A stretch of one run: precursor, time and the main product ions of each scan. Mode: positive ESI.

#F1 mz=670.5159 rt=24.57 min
STRONG [>20%]: 315.197 347.220 365.229 379.245
MEDIUM [5-20%]: 297.180 319.229 329.212 330.213 333.197 348.233 366.251 380.282 397.252 621.452 635.486 636.486
WEAK [<5%]: 621.524 622.468

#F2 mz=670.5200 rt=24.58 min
STRONG [>20%]: 315.193 347.221 348.220 365.235 379.245 635.483
MEDIUM [5-20%]: 245.173 287.203 297.178 311.211 316.212 329.207 333.203 361.230 366.229 397.254 621.449 636.507

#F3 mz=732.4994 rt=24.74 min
STRONG [>20%]: 363.218 395.240 396.242
MEDIUM [5-20%]: 137.131 137.164 144.104 165.124 181.087 317.927 331.275 345.209 349.297 364.224 367.254 397.245 715.495 716.503 716.641

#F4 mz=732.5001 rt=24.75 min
STRONG [>20%]: 363.219 395.242 396.243
MEDIUM [5-20%]: 181.086 285.185 331.218 345.206 346.232 349.275 364.219 715.491 716.540
WEAK [<5%]: 313.175 314.171 321.220 350.264 360.915 397.238

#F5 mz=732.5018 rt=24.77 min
STRONG [>20%]: 363.217 395.242
MEDIUM [5-20%]: 121.101 137.129 165.128 181.089 299.195 331.196 345.206 349.274 364.217 396.244 397.234 715.510 716.531
WEAK [<5%]: 137.152 331.261 367.258

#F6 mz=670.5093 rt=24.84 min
STRONG [>20%]: 315.196 347.217 348.220 635.480
MEDIUM [5-20%]: 269.191 297.193 329.211 349.219 361.218 365.226 366.234 379.259 380.239 397.247 621.489 621.554 636.480 636.595

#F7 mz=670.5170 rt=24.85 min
STRONG [>20%]: 347.221 379.247 635.488
MEDIUM [5-20%]: 297.180 315.196 316.202 329.210 333.198 348.221 365.232 621.457 636.500 654.500
WEAK [<5%]: 211.091 297.219 367.236 380.261 397.236

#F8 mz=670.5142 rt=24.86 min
STRONG [>20%]: 347.220 348.220 635.484
MEDIUM [5-20%]: 315.191 319.227 329.213 333.211 361.232 365.228 379.241 397.250 621.480 622.470 636.478
WEAK [<5%]: 151.066 349.238 366.234 603.463

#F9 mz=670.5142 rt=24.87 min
STRONG [>20%]: 347.224 348.219 635.481
MEDIUM [5-20%]: 287.205 315.197 329.205 329.244 365.241 379.247 380.248 397.257 636.487 653.535
WEAK [<5%]: 159.129 333.198 603.459 621.495 635.594

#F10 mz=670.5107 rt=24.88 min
STRONG [>20%]: 315.199 347.223
MEDIUM [5-20%]: 125.094 287.197 297.173 329.208 330.222 348.227 361.243 365.233 379.244 380.237 397.269 603.465 635.486 636.490
WEAK [<5%]: 288.200 637.478

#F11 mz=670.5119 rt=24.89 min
STRONG [>20%]: 315.194 347.218 348.225 635.489
MEDIUM [5-20%]: 125.094 211.093 269.176 316.194 319.223 329.209 333.201 361.240 365.232 379.244 380.245 397.261 621.471 636.495

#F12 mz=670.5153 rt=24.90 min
STRONG [>20%]: 125.094 315.193 347.222 348.225 635.483
MEDIUM [5-20%]: 211.094 287.197 297.179 329.207 333.201 365.231 379.250 381.334 382.331 397.263 603.454 621.468 636.493

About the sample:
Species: Eremophila abietina
Mass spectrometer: micrOTOF-Q II
Material: leaf extract
Phylogenetic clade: h11
Setting: eremean
Study: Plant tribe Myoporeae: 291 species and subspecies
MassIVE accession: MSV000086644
